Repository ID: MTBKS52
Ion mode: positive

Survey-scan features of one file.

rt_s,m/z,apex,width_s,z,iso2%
278,102.093,1.8e1,5,-,-
278,233.083,4.9e1,3,-,-
278,369.116,2.1e1,4,-,-
278,374.234,1.6e1,2,-,-
279,137.062,5.4e1,3,-,-
279,621.123,1.5e1,3,-,-
280,182.975,1.3e1,6,-,-
280,111.980,1.3e1,3,-,-
281,201.006,1.3e1,5,-,-
281,112.016,1.1e1,3,-,-
282,596.165,3.9e1,5,-,-
282,608.384,1.7e1,3,-,-
282,578.166,2.3e1,8,-,-
283,263.099,3.7e1,3,-,-
284,158.005,1.8e1,6,-,-
284,831.222,4.2e1,3,-,-
284,128.952,2.9e1,4,-,-
286,552.215,1.4e1,6,-,-
287,111.990,1.3e1,4,-,-
288,155.001,3.0e1,6,-,-
288,787.227,2.3e1,4,-,-
288,110.016,1.3e1,3,-,-
289,158.962,5.9e1,3,-,-
289,758.350,5.7e1,4,-,-
289,186.959,2.6e1,3,-,-
289,597.190,9.2e0,5,-,-
290,207.072,4.3e1,3,-,-
290,102.092,2.0e1,6,-,-
290,420.087,1.2e1,2,-,-
290,823.216,3.9e1,2,-,-
291,854.131,5.5e1,3,-,-
291,624.284,4.2e1,5,-,-
291,185.986,1.3e1,8,-,-
291,678.078,3.3e1,3,-,-
291,813.187,3.1e1,3,-,-
291,812.667,2.9e1,3,-,-
291,209.155,2.5e1,4,-,-
291,746.063,1.1e1,4,-,-
291,395.196,1.0e1,4,-,-
292,797.671,3.9e1,4,2,-
292,1564.367,3.2e1,3,-,-
292,1624.329,2.1e1,2,-,-
292,1542.436,4.9e1,2,-,-
292,799.176,3.0e1,4,-,-
293,1596.306,3.7e1,3,-,-
293,648.076,3.6e1,4,-,-
293,649.087,3.4e1,4,-,-
293,414.067,2.9e1,4,-,-
293,648.088,3.4e1,4,-,-
293,875.420,1.3e1,5,-,-
294,158.004,2.1e1,7,-,-
295,578.147,2.3e1,5,-,-
295,469.051,1.0e1,5,-,-
295,463.123,5.2e1,4,-,-
295,110.019,1.6e1,9,-,-
295,159.968,1.1e1,5,-,-
296,175.151,3.8e1,2,-,-
296,111.022,3.7e1,6,-,-
296,130.968,3.6e1,23,-,-
297,433.082,2.2e1,4,-,-
297,115.964,1.0e1,6,-,-
297,102.097,2.5e1,5,-,-
298,567.171,5.9e1,2,-,-
298,111.018,3.3e1,10,-,-
298,347.076,2.7e1,4,-,-
298,186.962,2.2e1,6,-,-
298,552.196,1.1e1,5,-,-
299,624.285,3.2e1,5,-,-
299,330.174,1.8e1,3,-,-
299,201.010,1.3e1,4,-,-
300,112.017,2.1e1,18,-,-
300,802.209,2.6e1,3,-,-
300,596.169,1.8e1,2,-,-
300,112.963,1.1e1,2,-,-
301,820.071,1.5e1,3,-,-
301,493.131,3.1e1,4,-,-
302,209.154,4.1e1,3,-,-
302,738.116,3.4e1,3,-,-
303,130.967,2.7e1,2,-,-
304,131.089,1.4e1,3,-,-
304,115.966,1.2e1,4,-,-
305,128.952,4.1e1,10,-,-
305,347.082,3.5e1,4,-,-
305,111.022,3.3e1,5,-,-
305,155.000,3.2e1,10,-,-
306,185.982,1.2e1,5,-,-
306,100.508,1.1e1,4,-,-
306,479.126,2.5e1,3,-,-
306,839.082,2.5e1,3,-,-
308,596.172,5.1e1,4,-,-
308,551.196,3.3e1,3,-,-
308,130.970,3.0e1,13,-,-
308,393.210,2.9e1,3,-,-
308,191.147,2.0e1,4,-,-
308,115.965,1.3e1,9,-,-
310,336.195,2.2e1,3,-,-
310,110.018,1.6e1,13,-,-
310,824.127,1.3e1,3,-,-
310,639.202,5.4e1,5,-,-
312,550.256,2.6e1,4,-,-
312,158.009,1.5e1,5,-,-
312,477.279,2.8e1,3,-,-
312,537.248,1.2e1,6,-,-
313,357.139,5.6e1,2,-,-
313,186.964,2.3e1,3,-,-
313,155.005,1.9e1,6,-,-
314,801.248,2.6e1,4,-,-
314,786.713,1.0e1,3,-,-
314,550.246,2.6e1,5,-,-
314,355.085,1.9e1,5,-,-
314,625.184,1.1e1,3,-,-
315,875.181,2.0e1,4,-,-
315,102.094,2.0e1,17,-,-
315,111.988,1.3e1,4,-,-
315,832.223,1.1e1,4,-,-
316,523.243,1.9e1,5,-,-
316,182.986,1.3e1,5,-,-
318,592.052,5.5e1,5,-,-
318,525.128,5.3e1,4,1,-
318,1530.297,5.2e1,3,1,-
318,1007.234,2.4e1,2,-,-
318,830.179,4.4e1,5,-,-
318,1321.313,2.1e1,4,-,-
318,689.200,1.5e1,5,-,-
319,550.235,9.4e0,4,-,-
320,130.967,3.4e1,6,-,-
320,515.162,2.2e1,3,-,-
320,100.510,1.2e1,12,-,-
321,860.205,1.3e1,5,-,-
321,195.139,5.9e1,2,-,-
321,815.205,5.2e1,7,-,-
322,155.007,2.2e1,3,-,-
322,816.220,2.7e1,4,-,-
322,158.006,1.5e1,3,-,-
323,111.989,1.5e1,3,-,-
323,182.973,1.8e1,6,-,-
323,771.223,1.7e1,4,-,-
323,867.268,1.6e1,4,-,-
324,520.239,4.8e1,9,-,-
324,128.953,3.2e1,7,-,-
324,102.014,1.1e1,4,-,-
324,837.284,2.4e1,4,-,-
324,201.012,1.7e1,10,-,-
325,130.970,3.7e1,9,-,-
325,111.983,1.7e1,4,-,-
325,115.966,1.3e1,8,-,-
326,169.981,1.2e1,3,-,-
327,772.199,1.1e1,4,-,-
328,186.964,2.7e1,4,-,-
328,128.955,4.3e1,14,-,-
329,175.154,3.1e1,3,-,-
329,102.095,1.9e1,4,-,-
329,114.973,1.1e1,5,-,-
329,155.001,2.8e1,9,-,-
329,112.017,2.7e1,8,-,-
329,115.970,1.5e1,5,-,-
330,744.221,3.8e1,3,-,-
330,773.246,3.2e1,2,-,-
330,102.012,1.2e1,3,-,-
331,463.123,1.5e1,4,-,-
331,746.211,4.0e1,3,-,-
331,102.090,2.1e1,11,-,-
331,653.197,1.5e1,4,-,-
332,772.207,5.6e1,3,-,-
332,285.171,3.0e1,3,-,-
332,111.020,5.1e1,44,-,-
333,716.191,2.6e1,4,-,-
334,592.207,2.7e1,2,-,-
334,596.300,2.1e1,3,-,-
334,271.195,4.5e1,3,-,-
334,182.989,1.8e1,10,-,-
334,435.270,1.2e1,3,-,-
334,100.507,1.1e1,7,-,-
335,433.252,5.7e1,4,-,-
335,110.017,1.3e1,3,-,-
335,169.978,1.0e1,4,-,-
336,155.003,3.3e1,16,-,-
337,128.953,4.5e1,10,-,-
337,186.959,2.6e1,2,-,-
338,721.221,1.8e1,4,-,-
339,563.292,3.4e1,3,-,-
340,772.234,2.5e1,4,-,-
340,115.966,1.3e1,11,-,-
341,112.962,1.2e1,5,-,-
342,158.006,1.6e1,6,-,-
343,493.134,4.4e1,8,1,-
343,100.509,1.9e1,14,-,-
346,549.134,2.8e1,4,-,-
346,201.012,2.2e1,18,-,-
348,331.084,3.0e1,4,-,-
348,186.959,2.3e1,10,-,-
349,115.968,1.4e1,4,-,-
350,759.207,3.1e1,3,-,-
350,371.145,1.3e1,3,-,-
351,1126.253,1.4e1,3,-,-
351,1294.049,1.1e1,5,-,-
351,210.026,2.5e1,2,-,-
351,269.078,2.2e1,4,-,-
352,1429.693,1.6e1,5,-,-
353,329.986,5.1e1,3,-,-
